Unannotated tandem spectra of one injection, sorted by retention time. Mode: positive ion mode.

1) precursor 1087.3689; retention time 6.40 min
strong (>30%): 717.589 739.572 1087.365
medium (5-30%): 184.073 680.499 718.594 740.575
weak (<5%): 556.507 557.515 681.504 719.597 728.576 729.076 741.575 820.607 863.551

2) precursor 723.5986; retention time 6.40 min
strong (>30%): 664.529 723.598
medium (5-30%): 540.538
weak (<5%): 510.529 516.522 534.527

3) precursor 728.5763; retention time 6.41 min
strong (>30%): 184.073 680.500 717.594
medium (5-30%): 556.500 718.585 728.577
weak (<5%): 86.097 124.996 146.983 338.110 534.524 556.522 556.543 557.518 699.038 718.605

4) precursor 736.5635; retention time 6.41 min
strong (>30%): 736.557
medium (5-30%): 516.517 534.526 707.025
weak (<5%): 264.274 294.286 346.011 378.268 469.802 517.523 579.535 652.450 666.446 670.457 696.441 696.467 697.457 707.044 707.543 711.493

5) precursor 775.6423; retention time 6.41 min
strong (>30%): 717.590
medium (5-30%): 184.073 775.643

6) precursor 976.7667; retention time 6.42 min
strong (>30%): 739.567 740.580 976.766
medium (5-30%): 556.492 680.481 680.507 681.496 737.071 914.539 916.537
weak (<5%): 724.596 736.549 739.522 740.544 828.605

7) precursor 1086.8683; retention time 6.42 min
strong (>30%): 717.593 739.573 1086.863
medium (5-30%): 184.074 556.506 680.506 718.585 740.567
weak (<5%): 294.276 557.518 680.528 718.621 728.556 736.550 756.557

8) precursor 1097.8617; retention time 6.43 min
strong (>30%): 739.572 1097.859
medium (5-30%): 680.496 740.578
weak (<5%): 556.506 681.514

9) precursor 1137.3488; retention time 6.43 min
strong (>30%): 739.572 1137.340
medium (5-30%): 556.519 680.497 717.597 740.575 741.580 818.530 1106.354
weak (<5%): 104.110 184.075 556.491 681.496 717.563 740.610 818.569 879.490 1076.804 1105.835 1106.320 1106.830 1106.871 1107.368 1133.727

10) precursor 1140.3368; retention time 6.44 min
strong (>30%): 739.571 1140.325
medium (5-30%): 556.511 680.470 680.506 740.552 740.580
weak (<5%): 104.108 680.527 681.524 1079.795 1109.356

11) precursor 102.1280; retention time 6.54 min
strong (>30%): 60.048 102.130
medium (5-30%): 58.069 60.084 74.099
weak (<5%): 57.077 72.084

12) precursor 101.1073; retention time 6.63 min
strong (>30%): 59.065 101.110
medium (5-30%): 55.061 56.065 84.089
weak (<5%): 55.054

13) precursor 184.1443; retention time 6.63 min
strong (>30%): 84.083 101.108
medium (5-30%): 59.065

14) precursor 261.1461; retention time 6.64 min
strong (>30%): 98.976 141.040 201.025
medium (5-30%): 99.976 158.997 160.036

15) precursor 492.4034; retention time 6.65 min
strong (>30%): 102.129 363.174 475.289 475.305 492.401
medium (5-30%): 149.017 251.039 307.108 369.017 411.105 419.244
weak (<5%): 60.081 101.108 257.228

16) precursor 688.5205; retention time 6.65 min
strong (>30%): 688.517
medium (5-30%): 503.298 503.318
weak (<5%): 89.059 133.082 177.105

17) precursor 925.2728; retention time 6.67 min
strong (>30%): 925.268
medium (5-30%): 281.052 341.019 342.018 355.070 356.071 371.102 372.103 429.089 430.090 445.120 446.120 890.233
weak (<5%): 147.065 207.033 221.085 222.084 223.063 224.064 266.998 267.999 282.051 297.082 298.085 415.035 416.040 503.107 504.108 519.139 520.140 578.128 594.160 651.145 652.147 668.172 874.201

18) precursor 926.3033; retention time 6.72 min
strong (>30%): 341.018 355.071 356.073 357.070 371.103 372.103 373.100 429.089 430.089 431.087 445.121 447.118 891.234
medium (5-30%): 207.033 221.086 223.064 267.000 268.002 268.997 281.052 282.050 283.050 297.084 342.019 343.018 446.123 503.106 504.107 505.105 519.138 520.141 521.139 653.145
weak (<5%): 147.067 415.041 579.121

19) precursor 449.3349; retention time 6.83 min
strong (>30%): 59.063 449.338
weak (<5%): 59.091 197.036 328.933

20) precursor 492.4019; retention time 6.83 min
strong (>30%): 102.129 363.176 419.235 475.296 492.403
medium (5-30%): 251.046 307.092 307.111 397.080 475.326
weak (<5%): 88.113 101.102 101.112 149.018 363.157

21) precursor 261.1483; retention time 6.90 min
strong (>30%): 98.976 99.977
medium (5-30%): 54.987 139.997 140.998 141.035 141.051 157.056 159.031 160.040 174.000 200.987 244.120

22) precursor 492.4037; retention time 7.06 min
strong (>30%): 102.129 475.299 492.407
medium (5-30%): 88.114 307.108 363.162 363.187 411.110 419.234 475.428
weak (<5%): 60.086 101.082 251.033 251.043 419.256

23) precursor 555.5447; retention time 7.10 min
strong (>30%): 265.273 537.534
medium (5-30%): 264.265 266.275 267.279 283.282 519.521 535.529 555.549
weak (<5%): 253.274 254.277 273.294 282.283 284.285 285.287 505.550 507.499 507.525 517.522

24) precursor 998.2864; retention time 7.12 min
strong (>30%): 371.102 998.286
medium (5-30%): 281.051 341.018 355.070 429.089 445.120 503.108 963.251
weak (<5%): 147.065 207.032 221.084 223.064 266.999 295.104 297.083 369.121 415.037 519.139 577.126 593.158 651.143 725.161 741.193 947.223 995.088

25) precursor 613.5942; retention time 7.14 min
strong (>30%): 536.526 613.603
medium (5-30%): 59.064 264.272 265.268 534.522 554.535 554.568 611.655
weak (<5%): 60.066 284.284

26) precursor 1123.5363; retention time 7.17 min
strong (>30%): 847.288 847.755 847.779 848.277 1123.531
medium (5-30%): 571.519 572.002
weak (<5%): 142.127 143.127 572.034

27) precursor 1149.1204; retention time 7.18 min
strong (>30%): 534.525 552.535
medium (5-30%): 264.271 516.517 597.589 1104.060 1149.114
weak (<5%): 281.050 355.072 356.074 371.091 372.090 429.077 504.507 516.546 552.580 574.497

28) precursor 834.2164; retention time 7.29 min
strong (>30%): 834.219
medium (5-30%): 281.052 341.018 355.070 371.101 429.088 445.120
weak (<5%): 207.031 223.063 267.000 297.082 447.097 503.107

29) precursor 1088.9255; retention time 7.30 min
strong (>30%): 537.395 1088.927
medium (5-30%): 574.517
weak (<5%): 574.495 742.536

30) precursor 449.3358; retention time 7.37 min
strong (>30%): 59.063 449.341
weak (<5%): 58.899 329.032

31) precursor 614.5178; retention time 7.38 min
strong (>30%): 614.519
medium (5-30%): 100.113 252.984 267.004 281.015 295.031 309.049 429.236 563.346 579.378 597.394
weak (<5%): 89.065 103.042 131.068 133.087 147.065 175.096 224.953 235.115 238.972 251.153 268.979 279.139 297.002 309.081 411.229 489.068 501.102 535.287 549.314 549.333 551.318 561.380 579.360 579.514 597.472

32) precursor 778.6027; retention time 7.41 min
strong (>30%): 579.535 720.554 778.607
weak (<5%): 59.063 473.330 743.627

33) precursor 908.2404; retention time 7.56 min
strong (>30%): 908.243
medium (5-30%): 281.052 341.023 355.076 371.103 429.091 445.122 579.540 601.526 725.502 784.546 784.584 785.593 786.568 813.369 848.500 848.533 877.041 877.080
weak (<5%): 223.062 248.981 267.001 267.011 299.059 341.006 445.103 725.523 762.595 781.580 786.601 847.603 848.619 865.523 869.576 877.569 878.037

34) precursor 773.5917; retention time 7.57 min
strong (>30%): 762.598
medium (5-30%): 184.073 601.517 725.508 763.606 773.589
weak (<5%): 111.092 146.981 492.338 579.540

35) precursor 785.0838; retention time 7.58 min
strong (>30%): 579.535 601.515 602.520 725.508 726.512 785.085
medium (5-30%): 146.981 580.535
weak (<5%): 455.254

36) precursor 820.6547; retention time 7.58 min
strong (>30%): 762.601
medium (5-30%): 184.073 820.654

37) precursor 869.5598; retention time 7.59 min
strong (>30%): 784.584 869.560
medium (5-30%): 601.522 725.512
weak (<5%): 146.982 532.344 533.341 579.535 825.574

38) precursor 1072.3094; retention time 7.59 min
strong (>30%): 1072.307
medium (5-30%): 281.052 341.019 355.071 371.102 429.090 445.121 503.108 1037.271
weak (<5%): 147.065 207.033 221.085 223.064 267.000 295.104 297.083 369.124 415.038 519.141 577.127 593.159 667.175 799.184 815.213 1021.240

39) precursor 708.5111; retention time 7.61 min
strong (>30%): 607.396 663.455 708.510
medium (5-30%): 439.209 495.267 551.331
weak (<5%): 383.141 383.157 495.237

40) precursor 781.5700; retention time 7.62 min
strong (>30%): 492.345 781.576
medium (5-30%): 118.125 646.451
weak (<5%): 511.323 579.523 579.543 598.553 646.426 654.272 663.452 722.525 741.474 743.444 762.608

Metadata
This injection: material: lipid standards; method: positive mode; run type: standard
Title: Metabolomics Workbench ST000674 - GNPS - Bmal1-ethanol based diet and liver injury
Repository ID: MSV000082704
